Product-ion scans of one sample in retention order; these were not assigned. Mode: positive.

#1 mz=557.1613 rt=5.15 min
Product m/z | Abundance
162.134 | 16
225.130 | 12
229.124 | 12
239.237 | 34
257.249 | 19
283.031 | 47
285.025 | 21
286.061 | 14
313.270 | 100
331.282 | 50
332.281 | 22
443.271 | 13
452.207 | 12
478.265 | 12
493.298 | 16
520.252 | 13
521.286 | 13
555.290 | 26

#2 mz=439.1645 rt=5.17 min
Product m/z | Abundance
121.063 | 25
149.132 | 21
151.074 | 45
161.094 | 19
167.031 | 35
167.069 | 51
175.142 | 23
187.147 | 19
257.221 | 30
273.221 | 26
275.235 | 31
283.170 | 25
311.233 | 55
329.250 | 24
421.261 | 23
423.287 | 100
424.290 | 32
437.265 | 66

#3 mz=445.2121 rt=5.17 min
Product m/z | Abundance
119.085 | 49
123.115 | 51
151.073 | 43
171.112 | 38
187.150 | 51
201.161 | 56
207.138 | 38
269.223 | 65
273.223 | 54
311.238 | 57
312.238 | 44
329.244 | 100
395.256 | 69
409.269 | 80
413.264 | 88
414.266 | 54
427.279 | 65
442.303 | 51

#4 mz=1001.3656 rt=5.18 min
Product m/z | Abundance
283.033 | 5
463.274 | 5
464.241 | 5
465.250 | 10
467.274 | 100
468.281 | 41
481.257 | 5
505.236 | 5
525.274 | 5
526.292 | 6
553.287 | 5
555.334 | 5
556.299 | 4
557.263 | 38
558.265 | 10
559.258 | 11
581.289 | 5
587.270 | 5

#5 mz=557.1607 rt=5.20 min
Product m/z | Abundance
181.053 | 7
239.238 | 14
240.247 | 10
273.212 | 10
283.031 | 8
286.023 | 11
313.270 | 54
314.276 | 9
331.282 | 47
405.224 | 7
467.275 | 10
469.333 | 7
498.250 | 6
509.241 | 8
510.254 | 10
517.215 | 6
521.282 | 7
555.287 | 100

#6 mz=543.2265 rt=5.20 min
Product m/z | Abundance
189.168 | 17
221.047 | 22
235.057 | 16
251.049 | 65
395.187 | 21
396.185 | 16
453.297 | 18
466.256 | 20
467.273 | 100
468.277 | 23
483.270 | 23
497.283 | 27
501.214 | 28
503.249 | 17
520.292 | 17
539.286 | 28
540.295 | 19
541.275 | 100

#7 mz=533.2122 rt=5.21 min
Product m/z | Abundance
119.082 | 20
161.137 | 21
167.030 | 19
213.038 | 44
241.072 | 22
259.077 | 30
275.233 | 22
391.223 | 19
451.249 | 26
467.270 | 25
469.256 | 49
470.260 | 29
471.269 | 18
493.251 | 23
495.299 | 23
515.293 | 100
516.302 | 21
533.218 | 19

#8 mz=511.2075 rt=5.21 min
Product m/z | Abundance
196.072 | 9
233.053 | 9
273.219 | 14
314.152 | 10
353.228 | 9
369.132 | 10
386.719 | 11
467.274 | 100
468.276 | 46
469.276 | 28
471.276 | 9
481.738 | 9
488.281 | 9
491.242 | 9
501.592 | 11
508.301 | 11
509.253 | 24
509.286 | 14

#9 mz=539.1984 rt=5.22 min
Product m/z | Abundance
133.110 | 23
175.076 | 26
197.063 | 19
237.111 | 20
251.055 | 86
273.217 | 24
274.220 | 25
283.140 | 19
312.072 | 19
395.174 | 32
491.254 | 22
495.274 | 25
495.314 | 22
497.290 | 23
499.266 | 34
525.079 | 21
530.816 | 20
537.320 | 100

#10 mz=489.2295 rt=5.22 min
Product m/z | Abundance
135.115 | 13
145.100 | 15
151.077 | 16
159.119 | 12
161.132 | 16
169.084 | 16
173.128 | 19
185.078 | 12
197.078 | 31
198.081 | 11
257.224 | 14
275.228 | 13
435.280 | 11
453.297 | 40
471.310 | 100
472.308 | 39
473.313 | 11
487.304 | 20

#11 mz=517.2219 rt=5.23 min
Product m/z | Abundance
145.102 | 17
191.070 | 16
273.219 | 27
421.271 | 25
435.245 | 26
439.243 | 26
449.267 | 26
455.274 | 18
457.301 | 27
479.274 | 50
480.278 | 29
481.296 | 17
499.306 | 100
500.308 | 29
503.306 | 23
515.213 | 16
515.291 | 26
515.333 | 49

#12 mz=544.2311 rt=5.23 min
Product m/z | Abundance
251.053 | 24
297.136 | 14
298.150 | 14
305.071 | 10
464.294 | 12
466.252 | 12
467.277 | 87
468.281 | 34
499.302 | 12
500.273 | 12
507.309 | 14
511.301 | 17
517.297 | 10
529.310 | 13
541.279 | 100
542.235 | 21
542.284 | 43
544.231 | 10

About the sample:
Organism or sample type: Cyanobacteria
MS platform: maXis
Preparation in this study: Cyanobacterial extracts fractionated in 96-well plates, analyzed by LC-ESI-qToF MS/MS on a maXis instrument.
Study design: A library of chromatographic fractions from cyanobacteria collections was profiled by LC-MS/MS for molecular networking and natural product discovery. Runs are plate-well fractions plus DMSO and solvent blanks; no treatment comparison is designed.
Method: LC-ESI-qToF MS/MS, maXis
Study: Cyanobacteria
MassIVE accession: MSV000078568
